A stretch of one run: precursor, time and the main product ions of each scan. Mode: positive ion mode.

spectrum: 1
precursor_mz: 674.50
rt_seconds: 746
mz: [355.069, 429.081, 491.312, 529.200, 651.342, 652.363, 663.334, 664.304, 665.256, 665.309, 666.314, 667.342, 668.336, 669.357]
i: [135, 130, 156, 145, 129, 143, 130, 738, 133, 458, 133, 999, 201, 174]

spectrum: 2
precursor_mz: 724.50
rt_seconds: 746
mz: [499.112, 515.096, 683.302, 702.258, 703.197, 704.206, 704.440, 705.309, 707.382, 708.297, 709.321, 712.361, 717.379, 721.208]
i: [469, 401, 336, 417, 999, 731, 392, 607, 328, 533, 431, 419, 306, 742]

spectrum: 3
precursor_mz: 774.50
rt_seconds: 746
mz: [739.393, 751.330, 753.406, 758.232, 759.245, 760.219, 763.429, 765.393, 766.831, 767.175, 768.463, 769.396, 770.383, 771.415]
i: [474, 526, 608, 877, 713, 513, 483, 450, 430, 495, 447, 999, 466, 567]

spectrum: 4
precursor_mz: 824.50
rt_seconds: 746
mz: [120.081, 765.382, 803.420, 805.424, 807.279, 807.459, 807.823, 808.850, 809.986, 810.896, 813.414, 814.437, 816.438, 822.243]
i: [371, 292, 404, 453, 369, 463, 301, 388, 409, 357, 999, 350, 379, 398]

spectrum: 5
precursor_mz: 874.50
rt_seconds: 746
mz: [120.083, 159.093, 852.602, 853.402, 854.999, 855.440, 856.296, 857.454, 858.450, 858.612, 861.489, 863.740, 864.502, 871.478]
i: [296, 219, 252, 574, 272, 320, 375, 999, 582, 301, 253, 254, 381, 317]

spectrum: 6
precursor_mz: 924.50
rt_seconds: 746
mz: [901.476, 902.487, 903.477, 906.889, 908.926, 910.187, 910.496, 910.760, 911.532, 911.959, 915.096, 919.441, 922.015, 922.708]
i: [999, 461, 499, 276, 601, 355, 300, 301, 425, 278, 339, 450, 263, 296]

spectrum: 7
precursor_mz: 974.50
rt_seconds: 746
mz: [951.512, 953.637, 957.521, 957.803, 959.487, 963.239, 963.543, 964.576, 966.087, 970.081, 970.533, 971.429, 971.807, 972.947]
i: [648, 603, 794, 706, 647, 652, 605, 999, 593, 754, 724, 611, 770, 713]

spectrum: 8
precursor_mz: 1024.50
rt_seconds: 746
mz: [995.931, 1000.713, 1004.500, 1006.277, 1007.448, 1007.558, 1007.690, 1008.639, 1008.939, 1010.380, 1010.577, 1012.071, 1014.265, 1017.583]
i: [696, 879, 750, 767, 999, 800, 668, 704, 803, 966, 719, 986, 769, 653]

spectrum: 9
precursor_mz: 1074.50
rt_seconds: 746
mz: [366.140, 1051.111, 1051.462, 1052.246, 1053.472, 1054.375, 1056.351, 1057.558, 1061.423, 1061.527, 1062.579, 1063.479, 1064.500, 1068.692]
i: [727, 630, 700, 796, 751, 725, 872, 802, 852, 702, 925, 802, 999, 682]

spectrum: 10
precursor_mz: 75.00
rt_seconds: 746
mz: [51.022, 53.001, 53.039, 55.048, 58.066, 59.048, 60.048, 60.081, 61.037, 62.019, 65.039, 69.045, 70.067]
i: [44, 125, 70, 91, 53, 999, 80, 64, 166, 43, 44, 69, 69]

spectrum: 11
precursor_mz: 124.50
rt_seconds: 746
mz: [58.065, 59.048, 65.037, 67.053, 72.078, 73.063, 77.037, 78.035, 81.069, 91.052, 93.056, 108.079, 118.085, 122.092]
i: [631, 556, 383, 267, 141, 464, 225, 146, 190, 216, 233, 172, 999, 142]

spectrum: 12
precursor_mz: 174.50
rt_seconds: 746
mz: [65.037, 73.064, 77.037, 91.053, 105.067, 135.044, 136.089, 149.022, 159.084, 161.100, 162.118, 163.041, 163.121, 172.108]
i: [326, 538, 339, 685, 366, 448, 326, 999, 542, 393, 359, 936, 371, 331]

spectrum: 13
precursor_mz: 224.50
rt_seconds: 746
mz: [55.054, 95.083, 119.085, 149.022, 159.066, 161.132, 165.058, 173.079, 205.160, 206.161, 207.174, 208.167, 214.178, 220.181]
i: [235, 475, 230, 938, 355, 259, 392, 221, 999, 225, 230, 350, 269, 336]

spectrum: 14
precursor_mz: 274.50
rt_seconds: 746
mz: [121.029, 149.024, 150.027, 151.076, 205.085, 209.117, 255.113, 262.243, 270.280]
i: [35, 999, 147, 129, 57, 30, 41, 32, 41]

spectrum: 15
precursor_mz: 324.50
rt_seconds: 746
mz: [85.028, 223.133, 229.102, 255.164, 275.105, 277.220, 295.227, 309.228, 313.115, 314.155, 314.235, 315.141, 315.238, 320.290]
i: [211, 117, 170, 121, 177, 151, 121, 131, 104, 282, 999, 242, 190, 129]

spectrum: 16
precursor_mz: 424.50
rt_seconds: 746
mz: [59.048, 117.093, 175.132, 185.116, 221.084, 233.171, 319.237, 337.251, 341.020, 409.181, 412.283, 413.121, 413.292, 414.294]
i: [415, 521, 476, 328, 284, 313, 284, 518, 244, 322, 999, 397, 313, 417]

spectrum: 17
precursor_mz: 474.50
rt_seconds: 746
mz: [221.084, 255.210, 273.222, 337.247, 341.019, 412.284, 413.283, 429.086, 430.291, 445.124, 446.123, 463.266, 464.272, 466.315]
i: [218, 224, 249, 261, 525, 562, 210, 410, 344, 507, 244, 999, 227, 413]

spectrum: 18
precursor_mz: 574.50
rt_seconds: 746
mz: [357.284, 517.234, 550.341, 551.234, 552.263, 553.247, 554.277, 555.271, 557.245, 557.379, 558.249, 561.261, 569.218, 569.291]
i: [288, 394, 327, 290, 367, 426, 998, 320, 999, 730, 467, 341, 304, 403]

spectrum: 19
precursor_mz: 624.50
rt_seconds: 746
mz: [355.071, 356.077, 381.319, 399.325, 414.303, 415.307, 417.339, 432.315, 450.326, 590.326, 608.346, 610.189, 611.190, 612.182]
i: [718, 273, 405, 573, 936, 253, 308, 429, 352, 256, 260, 999, 898, 513]

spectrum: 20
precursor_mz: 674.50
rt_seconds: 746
mz: [429.083, 491.311, 529.203, 651.362, 652.370, 656.392, 657.239, 664.311, 665.247, 665.314, 666.305, 667.340, 668.344, 669.348]
i: [88, 119, 151, 230, 122, 126, 172, 524, 92, 208, 220, 999, 448, 178]

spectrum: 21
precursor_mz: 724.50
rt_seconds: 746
mz: [499.113, 515.102, 701.212, 701.370, 702.256, 702.379, 703.199, 704.403, 705.308, 707.295, 714.422, 715.372, 721.206, 722.223]
i: [383, 246, 320, 404, 353, 227, 999, 251, 447, 380, 236, 255, 639, 256]

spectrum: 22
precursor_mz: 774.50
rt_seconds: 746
mz: [712.362, 738.411, 756.346, 758.246, 758.423, 759.211, 760.922, 761.390, 762.289, 762.431, 763.410, 766.378, 767.442, 769.401]
i: [417, 450, 499, 662, 389, 419, 457, 460, 405, 515, 432, 517, 570, 999]

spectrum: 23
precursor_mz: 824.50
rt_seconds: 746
mz: [120.082, 678.350, 801.370, 804.432, 805.399, 806.916, 808.885, 809.389, 813.438, 814.434, 815.326, 816.464, 817.434, 821.795]
i: [431, 307, 300, 370, 370, 273, 344, 371, 999, 650, 294, 434, 286, 467]

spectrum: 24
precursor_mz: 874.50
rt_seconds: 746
mz: [159.091, 836.286, 854.889, 855.116, 855.465, 855.877, 856.079, 856.448, 857.458, 858.447, 860.726, 861.536, 868.818, 869.269]
i: [522, 532, 387, 313, 344, 355, 354, 345, 999, 421, 387, 302, 344, 379]

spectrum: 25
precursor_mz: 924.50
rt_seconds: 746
mz: [901.479, 903.489, 904.094, 907.517, 908.511, 909.042, 909.186, 909.368, 910.546, 910.970, 912.442, 912.708, 913.453, 922.909]
i: [999, 587, 485, 667, 526, 526, 552, 564, 499, 449, 461, 538, 528, 517]

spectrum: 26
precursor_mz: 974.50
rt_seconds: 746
mz: [951.648, 951.804, 952.544, 957.511, 963.388, 964.900, 969.830, 971.445, 971.832, 972.408, 972.539, 972.685, 972.790, 972.907]
i: [470, 494, 491, 483, 608, 508, 544, 999, 500, 587, 478, 466, 534, 512]

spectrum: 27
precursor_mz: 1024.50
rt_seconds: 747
mz: [997.846, 1005.829, 1006.510, 1007.280, 1007.594, 1008.750, 1008.935, 1009.331, 1009.854, 1012.197, 1013.264, 1013.530, 1014.262, 1017.172]
i: [562, 594, 609, 670, 895, 641, 999, 567, 683, 549, 836, 539, 671, 629]

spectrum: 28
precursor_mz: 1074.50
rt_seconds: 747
mz: [1044.602, 1046.136, 1048.974, 1050.523, 1050.800, 1052.301, 1052.484, 1055.352, 1058.877, 1060.287, 1060.731, 1066.315, 1069.860, 1072.672]
i: [999, 678, 659, 632, 803, 852, 805, 733, 859, 907, 684, 665, 783, 616]

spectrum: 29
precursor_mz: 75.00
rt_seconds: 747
mz: [51.023, 53.000, 53.039, 55.054, 59.048, 59.994, 60.049, 60.079, 61.034, 65.036, 69.043]
i: [32, 120, 38, 34, 999, 36, 64, 46, 100, 55, 301]

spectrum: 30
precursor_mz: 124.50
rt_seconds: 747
mz: [58.065, 59.048, 59.072, 65.039, 72.079, 73.064, 77.039, 89.058, 93.056, 108.080, 118.086, 119.088, 121.025, 122.096]
i: [682, 507, 249, 261, 329, 598, 172, 328, 263, 193, 999, 250, 402, 367]

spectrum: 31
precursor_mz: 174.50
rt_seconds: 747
mz: [73.065, 91.054, 93.063, 107.081, 112.895, 134.058, 135.041, 135.106, 149.023, 157.086, 162.114, 163.035, 163.121, 170.093]
i: [357, 309, 364, 316, 333, 351, 668, 439, 999, 392, 504, 585, 447, 351]

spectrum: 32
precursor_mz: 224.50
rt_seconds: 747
mz: [69.069, 81.069, 93.071, 95.084, 129.069, 149.024, 159.067, 161.131, 177.129, 197.153, 205.159, 208.170, 219.176, 220.182]
i: [290, 342, 347, 481, 294, 999, 401, 491, 299, 309, 986, 366, 289, 458]

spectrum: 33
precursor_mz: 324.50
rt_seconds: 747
mz: [85.030, 133.101, 155.104, 229.096, 275.105, 285.122, 293.215, 307.127, 313.116, 314.150, 314.232, 315.140, 315.238, 320.298]
i: [364, 170, 190, 276, 369, 308, 198, 281, 166, 484, 999, 368, 224, 211]

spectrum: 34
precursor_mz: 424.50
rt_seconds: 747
mz: [59.048, 117.089, 175.133, 229.146, 233.176, 291.209, 295.098, 337.250, 407.194, 412.279, 413.120, 413.285, 414.297, 420.253]
i: [441, 495, 315, 337, 300, 275, 320, 333, 290, 999, 368, 400, 920, 370]

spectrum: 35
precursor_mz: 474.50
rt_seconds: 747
mz: [255.211, 263.200, 273.223, 341.018, 342.018, 412.286, 429.088, 430.290, 431.087, 431.298, 445.121, 462.147, 463.269, 466.310]
i: [251, 178, 176, 474, 258, 715, 370, 354, 187, 184, 549, 180, 999, 559]

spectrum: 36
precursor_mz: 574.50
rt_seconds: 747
mz: [517.240, 551.240, 552.286, 553.247, 554.271, 557.229, 557.377, 558.245, 560.309, 561.231, 561.289, 563.234, 565.288, 572.331]
i: [482, 281, 230, 353, 730, 999, 405, 478, 304, 217, 232, 255, 291, 282]

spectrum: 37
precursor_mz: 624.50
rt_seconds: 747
mz: [355.068, 381.316, 399.322, 414.296, 415.303, 417.336, 432.309, 450.315, 605.276, 608.348, 610.182, 611.183, 612.183, 618.379]
i: [659, 397, 340, 619, 271, 328, 302, 210, 194, 220, 999, 725, 500, 214]

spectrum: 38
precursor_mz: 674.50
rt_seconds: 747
mz: [429.093, 430.094, 529.221, 629.233, 647.232, 651.270, 651.364, 657.245, 663.266, 664.310, 665.312, 667.343, 668.347, 671.338]
i: [175, 119, 129, 121, 197, 140, 334, 147, 117, 366, 259, 999, 342, 125]

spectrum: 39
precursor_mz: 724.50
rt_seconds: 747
mz: [499.113, 699.291, 701.386, 703.208, 704.229, 705.214, 705.298, 706.195, 706.368, 713.295, 717.379, 719.236, 720.401, 721.211]
i: [463, 265, 366, 866, 266, 233, 484, 308, 315, 251, 278, 236, 286, 999]

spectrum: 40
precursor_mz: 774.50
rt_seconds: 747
mz: [86.094, 727.374, 754.332, 754.467, 756.413, 758.224, 759.222, 759.422, 762.422, 764.137, 764.946, 769.410, 770.420, 771.403]
i: [464, 444, 449, 676, 546, 660, 999, 491, 680, 529, 811, 795, 683, 513]

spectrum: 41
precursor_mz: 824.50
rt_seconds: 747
mz: [120.081, 129.103, 159.093, 795.430, 803.410, 805.431, 807.441, 808.426, 809.373, 810.041, 811.404, 813.423, 814.425, 817.423]
i: [335, 366, 505, 280, 298, 367, 470, 470, 298, 391, 393, 999, 363, 322]

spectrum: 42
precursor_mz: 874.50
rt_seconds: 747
mz: [129.105, 854.524, 856.255, 856.531, 857.439, 857.616, 857.728, 858.185, 861.089, 863.180, 863.737, 864.430, 872.230, 872.966]
i: [417, 384, 395, 488, 999, 442, 396, 408, 385, 409, 453, 588, 431, 386]

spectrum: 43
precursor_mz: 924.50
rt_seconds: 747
mz: [901.476, 903.473, 907.424, 908.470, 909.050, 909.409, 909.690, 910.018, 910.158, 913.332, 913.488, 915.441, 916.464, 922.521]
i: [999, 370, 411, 430, 349, 420, 469, 462, 452, 491, 381, 352, 372, 414]

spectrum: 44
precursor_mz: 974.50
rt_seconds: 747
mz: [951.354, 951.522, 955.500, 956.179, 957.226, 957.524, 960.190, 962.462, 963.090, 965.542, 968.567, 971.513, 971.884, 972.470]
i: [807, 821, 751, 878, 787, 769, 754, 786, 999, 886, 756, 737, 869, 831]

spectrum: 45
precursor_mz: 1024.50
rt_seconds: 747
mz: [991.988, 1003.876, 1004.619, 1007.705, 1008.583, 1009.115, 1010.445, 1010.921, 1011.303, 1012.597, 1013.144, 1014.369, 1016.218, 1021.476]
i: [678, 720, 806, 775, 704, 759, 669, 999, 912, 759, 738, 741, 777, 657]

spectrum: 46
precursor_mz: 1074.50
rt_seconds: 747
mz: [1051.030, 1051.855, 1052.426, 1053.564, 1056.747, 1057.500, 1058.571, 1060.522, 1061.914, 1062.255, 1066.534, 1069.993, 1071.766, 1072.670]
i: [659, 879, 974, 863, 795, 728, 662, 860, 820, 999, 621, 758, 690, 665]

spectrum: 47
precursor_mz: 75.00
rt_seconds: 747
mz: [51.022, 53.003, 53.039, 55.053, 56.049, 59.050, 60.081, 61.037, 62.997, 65.038, 67.053, 69.045]
i: [51, 197, 98, 83, 53, 999, 50, 236, 50, 90, 78, 145]

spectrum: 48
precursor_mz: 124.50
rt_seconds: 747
mz: [58.065, 59.049, 59.073, 65.038, 72.081, 73.063, 77.038, 79.056, 91.055, 93.063, 117.076, 118.084, 121.026, 122.095]
i: [437, 444, 117, 287, 127, 330, 137, 144, 190, 132, 170, 999, 343, 186]

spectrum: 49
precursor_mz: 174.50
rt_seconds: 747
mz: [73.065, 84.962, 91.054, 93.069, 109.098, 135.041, 135.100, 143.094, 149.022, 150.028, 157.096, 163.037, 163.075, 163.122]
i: [377, 317, 523, 373, 325, 451, 413, 357, 999, 421, 404, 797, 344, 440]

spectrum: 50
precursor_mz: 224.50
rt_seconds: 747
mz: [67.055, 95.086, 133.100, 149.024, 155.080, 159.063, 161.132, 165.053, 197.156, 205.158, 206.162, 214.183, 217.110, 220.182]
i: [263, 321, 319, 955, 268, 468, 306, 296, 261, 999, 289, 447, 273, 349]

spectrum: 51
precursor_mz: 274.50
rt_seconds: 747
mz: [57.070, 121.029, 149.023, 150.027, 151.076, 201.047, 205.085, 209.117, 239.145, 247.133, 251.126, 255.115, 265.145, 266.169]
i: [32, 39, 999, 129, 109, 32, 119, 43, 36, 34, 50, 33, 31, 38]

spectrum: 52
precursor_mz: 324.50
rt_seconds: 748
mz: [85.028, 112.894, 255.157, 269.129, 275.101, 277.214, 293.204, 297.129, 307.126, 313.154, 314.150, 314.231, 315.133, 315.238]
i: [270, 191, 203, 213, 339, 216, 179, 288, 233, 223, 511, 999, 363, 351]

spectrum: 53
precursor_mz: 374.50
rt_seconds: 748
mz: [129.053, 149.022, 257.071, 267.000, 299.138, 341.092, 353.231, 355.072, 358.263, 359.172, 367.184, 369.200, 371.098, 371.217]
i: [192, 819, 214, 282, 163, 180, 504, 314, 172, 207, 354, 999, 210, 245]

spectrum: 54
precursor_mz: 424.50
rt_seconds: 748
mz: [59.048, 117.090, 149.022, 175.131, 233.173, 251.192, 337.260, 339.271, 409.175, 411.188, 412.283, 413.182, 413.279, 414.298]
i: [283, 358, 263, 380, 214, 215, 359, 220, 218, 276, 999, 340, 398, 747]

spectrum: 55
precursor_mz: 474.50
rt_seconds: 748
mz: [221.087, 255.210, 263.201, 341.023, 412.287, 429.088, 430.295, 445.124, 446.118, 453.233, 459.171, 463.269, 464.274, 466.315]
i: [175, 188, 346, 433, 498, 314, 416, 474, 208, 206, 254, 999, 302, 394]

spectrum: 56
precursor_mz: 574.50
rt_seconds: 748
mz: [517.246, 551.241, 552.290, 554.267, 557.229, 557.376, 558.224, 559.294, 562.323, 564.335, 567.234, 568.214, 569.256, 569.313]
i: [493, 536, 263, 528, 999, 338, 247, 558, 293, 304, 293, 249, 313, 361]

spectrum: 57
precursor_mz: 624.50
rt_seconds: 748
mz: [355.070, 381.311, 399.325, 414.297, 432.308, 575.346, 605.260, 608.137, 610.177, 611.177, 612.181, 613.192, 616.366, 618.390]
i: [582, 386, 410, 683, 367, 206, 204, 213, 999, 625, 365, 260, 202, 233]

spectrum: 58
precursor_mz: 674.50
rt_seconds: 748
mz: [429.091, 488.266, 629.216, 651.360, 652.378, 657.343, 664.307, 665.248, 665.301, 666.324, 667.339, 668.343, 669.365, 670.332]
i: [152, 123, 158, 142, 203, 133, 399, 147, 173, 159, 999, 457, 147, 136]

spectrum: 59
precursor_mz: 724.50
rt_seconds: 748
mz: [499.110, 701.375, 702.262, 703.212, 704.196, 705.257, 705.301, 707.307, 712.414, 719.229, 720.249, 720.401, 721.204, 722.231]
i: [308, 449, 305, 709, 293, 367, 795, 415, 318, 802, 444, 294, 999, 716]

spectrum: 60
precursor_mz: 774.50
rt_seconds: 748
mz: [120.083, 159.092, 748.480, 752.316, 754.439, 755.395, 758.225, 759.226, 761.404, 763.415, 764.416, 768.503, 769.392, 772.485]
i: [471, 483, 443, 445, 416, 416, 678, 896, 489, 420, 909, 506, 999, 491]

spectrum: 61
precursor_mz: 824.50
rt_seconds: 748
mz: [120.080, 129.102, 159.090, 763.395, 772.904, 803.361, 806.390, 808.455, 810.411, 813.064, 813.431, 814.419, 815.420, 816.444]
i: [744, 546, 984, 555, 526, 705, 505, 792, 541, 506, 999, 846, 846, 708]

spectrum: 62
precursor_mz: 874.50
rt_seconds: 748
mz: [120.079, 763.395, 852.504, 854.796, 855.159, 855.699, 856.240, 856.399, 856.763, 863.321, 863.982, 866.439, 867.486, 868.302]
i: [711, 935, 810, 791, 922, 902, 794, 751, 857, 705, 732, 864, 823, 999]

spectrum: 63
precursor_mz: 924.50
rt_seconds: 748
mz: [901.488, 902.467, 906.499, 908.842, 909.328, 910.065, 910.458, 910.638, 913.362, 914.532, 915.366, 916.528, 919.449, 920.533]
i: [999, 999, 559, 657, 726, 906, 604, 562, 988, 563, 592, 772, 635, 538]

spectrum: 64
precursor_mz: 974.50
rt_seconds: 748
mz: [951.532, 951.645, 955.504, 957.515, 957.955, 963.399, 963.519, 965.556, 968.587, 969.430, 969.625, 970.117, 971.809, 972.034]
i: [898, 663, 636, 740, 976, 624, 654, 670, 776, 685, 999, 654, 642, 685]

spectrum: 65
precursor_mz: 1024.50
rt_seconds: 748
mz: [1004.844, 1006.216, 1006.582, 1006.986, 1007.674, 1008.043, 1008.594, 1009.753, 1009.950, 1010.440, 1010.564, 1014.781, 1015.387, 1017.475]
i: [592, 780, 577, 680, 970, 607, 941, 751, 564, 853, 999, 640, 827, 567]

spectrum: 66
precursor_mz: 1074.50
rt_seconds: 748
mz: [1052.847, 1054.614, 1056.162, 1056.547, 1057.000, 1059.611, 1061.585, 1061.919, 1062.590, 1063.068, 1064.084, 1064.487, 1066.325, 1068.976]
i: [546, 579, 630, 546, 463, 647, 497, 999, 648, 464, 895, 465, 498, 496]

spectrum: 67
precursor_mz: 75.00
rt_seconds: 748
mz: [51.023, 53.002, 53.038, 55.054, 57.034, 58.065, 59.049, 60.056, 60.081, 61.033, 65.039, 69.045, 70.063, 72.044]
i: [32, 130, 87, 115, 45, 127, 999, 34, 52, 168, 72, 68, 137, 50]

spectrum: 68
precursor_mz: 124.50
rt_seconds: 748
mz: [58.066, 59.049, 65.038, 69.035, 70.065, 72.080, 73.065, 77.040, 79.054, 114.092, 118.085, 120.083, 121.031, 122.097]
i: [489, 396, 415, 148, 176, 212, 231, 202, 181, 190, 999, 158, 187, 145]

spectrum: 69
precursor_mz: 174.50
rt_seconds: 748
mz: [73.065, 93.068, 105.069, 130.075, 133.062, 134.062, 135.044, 135.103, 143.082, 149.022, 150.027, 162.118, 163.041, 171.146]
i: [369, 246, 385, 355, 276, 305, 288, 445, 277, 999, 282, 294, 581, 291]

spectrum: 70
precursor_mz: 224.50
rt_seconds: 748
mz: [55.053, 57.069, 95.086, 149.025, 159.065, 161.133, 165.054, 167.073, 180.174, 205.160, 206.165, 208.169, 217.108, 220.182]
i: [218, 273, 320, 835, 313, 304, 212, 223, 217, 999, 274, 233, 268, 282]

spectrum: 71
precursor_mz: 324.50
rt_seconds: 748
mz: [85.027, 112.894, 229.094, 269.127, 275.103, 293.213, 295.218, 296.141, 297.130, 299.144, 307.128, 314.149, 314.233, 315.138]
i: [279, 208, 387, 310, 262, 245, 216, 217, 290, 229, 319, 475, 999, 492]

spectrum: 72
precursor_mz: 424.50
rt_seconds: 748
mz: [59.050, 117.090, 175.132, 233.175, 295.107, 337.259, 405.209, 409.177, 410.182, 412.295, 413.273, 414.300, 415.154, 417.159]
i: [356, 244, 375, 206, 214, 203, 229, 210, 224, 366, 289, 999, 339, 211]

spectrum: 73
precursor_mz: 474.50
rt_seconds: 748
mz: [221.087, 263.202, 337.255, 341.017, 412.287, 413.295, 414.302, 429.093, 430.294, 445.121, 446.125, 463.267, 464.269, 466.318]
i: [230, 425, 235, 570, 564, 249, 233, 524, 405, 518, 252, 999, 340, 347]

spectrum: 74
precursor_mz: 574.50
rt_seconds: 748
mz: [133.085, 517.239, 551.258, 553.253, 554.264, 555.243, 557.239, 557.375, 558.223, 558.372, 559.245, 560.321, 563.232, 569.273]
i: [414, 698, 679, 571, 490, 449, 999, 710, 438, 397, 451, 535, 383, 440]

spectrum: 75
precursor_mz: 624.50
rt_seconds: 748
mz: [355.069, 357.066, 381.314, 399.325, 414.297, 417.332, 432.313, 450.328, 610.179, 611.181, 611.377, 612.183, 613.190, 618.381]
i: [599, 171, 339, 274, 401, 221, 225, 230, 999, 428, 222, 458, 245, 192]

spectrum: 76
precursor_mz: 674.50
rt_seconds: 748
mz: [299.140, 429.093, 429.166, 491.314, 529.211, 651.364, 652.325, 657.234, 664.304, 665.301, 666.428, 667.347, 668.346, 669.349]
i: [298, 126, 186, 138, 140, 236, 178, 135, 440, 153, 136, 999, 609, 202]

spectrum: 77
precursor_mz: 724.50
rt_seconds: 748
mz: [499.110, 703.215, 704.209, 705.287, 707.401, 711.365, 712.292, 712.365, 714.393, 717.233, 719.239, 720.231, 721.218, 722.213]
i: [245, 788, 308, 381, 203, 238, 233, 214, 238, 204, 999, 372, 572, 325]

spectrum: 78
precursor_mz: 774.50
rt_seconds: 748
mz: [120.081, 159.093, 758.229, 759.337, 762.412, 763.436, 763.563, 765.381, 767.416, 768.919, 769.369, 771.397, 771.676, 772.399]
i: [799, 605, 596, 579, 990, 910, 722, 642, 831, 683, 999, 661, 743, 702]

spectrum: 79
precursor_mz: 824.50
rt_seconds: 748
mz: [120.081, 129.102, 799.780, 806.824, 807.451, 809.408, 811.827, 813.082, 813.441, 814.425, 815.431, 816.432, 818.448, 822.434]
i: [704, 585, 667, 578, 563, 595, 771, 515, 727, 823, 999, 517, 580, 584]

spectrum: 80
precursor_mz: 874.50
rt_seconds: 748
mz: [120.079, 129.101, 159.091, 853.419, 854.320, 854.432, 856.166, 857.459, 858.191, 858.451, 859.464, 860.483, 861.331, 867.524]
i: [597, 579, 486, 786, 675, 548, 761, 999, 576, 719, 706, 873, 663, 496]

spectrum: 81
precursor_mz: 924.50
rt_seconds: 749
mz: [907.481, 908.481, 908.718, 909.352, 910.144, 910.308, 910.670, 911.273, 911.493, 912.778, 913.170, 913.490, 915.429, 921.469]
i: [675, 577, 563, 521, 745, 999, 605, 677, 606, 634, 578, 536, 593, 679]

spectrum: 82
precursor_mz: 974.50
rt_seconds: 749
mz: [953.404, 957.512, 961.954, 962.285, 963.237, 967.773, 969.256, 970.349, 970.516, 971.426, 971.855, 971.997, 972.736, 972.864]
i: [729, 999, 490, 527, 481, 521, 533, 496, 545, 942, 484, 699, 752, 572]

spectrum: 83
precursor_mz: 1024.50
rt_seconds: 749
mz: [1002.938, 1005.474, 1006.090, 1006.693, 1007.456, 1007.578, 1008.094, 1008.900, 1009.229, 1010.703, 1012.658, 1013.130, 1015.536, 1018.575]
i: [509, 637, 627, 545, 790, 999, 591, 556, 615, 546, 594, 664, 688, 557]

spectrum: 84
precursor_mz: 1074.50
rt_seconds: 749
mz: [1050.073, 1052.611, 1053.087, 1053.371, 1056.040, 1056.744, 1058.053, 1061.584, 1061.904, 1062.259, 1062.584, 1062.901, 1063.598, 1064.570]
i: [476, 618, 413, 569, 489, 452, 413, 843, 999, 819, 465, 466, 414, 542]

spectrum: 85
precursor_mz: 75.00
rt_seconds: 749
mz: [50.013, 53.004, 53.039, 56.048, 57.035, 59.049, 60.055, 61.036, 69.046, 70.066, 72.047]
i: [57, 133, 232, 41, 30, 999, 37, 55, 276, 34, 34]

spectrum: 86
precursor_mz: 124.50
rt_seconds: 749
mz: [58.064, 59.048, 72.079, 73.063, 79.055, 89.058, 93.065, 108.081, 114.093, 118.085, 119.087, 121.027, 121.099, 122.093]
i: [422, 443, 240, 401, 107, 133, 187, 130, 173, 999, 173, 178, 109, 191]

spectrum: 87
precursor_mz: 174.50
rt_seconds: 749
mz: [73.065, 89.061, 91.057, 93.069, 105.069, 107.086, 109.067, 131.088, 135.045, 149.023, 161.100, 163.038, 170.095, 172.106]
i: [747, 498, 391, 442, 408, 398, 402, 497, 392, 999, 365, 645, 407, 551]

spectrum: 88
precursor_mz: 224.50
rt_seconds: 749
mz: [57.070, 95.083, 149.023, 159.065, 161.132, 163.077, 180.174, 203.138, 205.158, 206.160, 208.168, 209.169, 219.174, 220.179]
i: [163, 212, 625, 193, 170, 174, 175, 172, 999, 208, 225, 213, 312, 281]

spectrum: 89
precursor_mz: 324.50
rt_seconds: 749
mz: [85.028, 227.117, 229.095, 269.125, 275.106, 285.121, 296.140, 297.123, 307.130, 314.148, 314.230, 315.134, 316.135, 320.292]
i: [343, 271, 242, 362, 395, 318, 275, 248, 288, 570, 999, 591, 241, 352]

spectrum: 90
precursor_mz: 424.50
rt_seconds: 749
mz: [59.049, 117.091, 175.132, 185.118, 233.173, 295.100, 407.186, 409.200, 410.180, 412.285, 413.279, 414.299, 415.302, 421.222]
i: [199, 300, 384, 260, 179, 207, 174, 262, 224, 438, 269, 999, 220, 177]

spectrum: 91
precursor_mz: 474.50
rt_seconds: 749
mz: [221.083, 255.205, 263.197, 337.252, 341.018, 412.280, 414.296, 429.085, 430.290, 445.117, 463.266, 464.264, 466.312, 472.298]
i: [222, 256, 512, 218, 528, 612, 252, 352, 422, 518, 999, 268, 390, 228]

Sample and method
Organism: Homo sapiens
MS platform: TripleTOF 5600+
Study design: Serum metabolomics of patients with non-alcoholic steatohepatitis (NASH) and patients with hepatocellular carcinoma arising on a NASH background (NASH-HCC). The study looks for metabolites and pathways that separate the two groups.
Method: SWATH positive mode
Clinical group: NASH with hepatocellular carcinoma
Material: serum
Title: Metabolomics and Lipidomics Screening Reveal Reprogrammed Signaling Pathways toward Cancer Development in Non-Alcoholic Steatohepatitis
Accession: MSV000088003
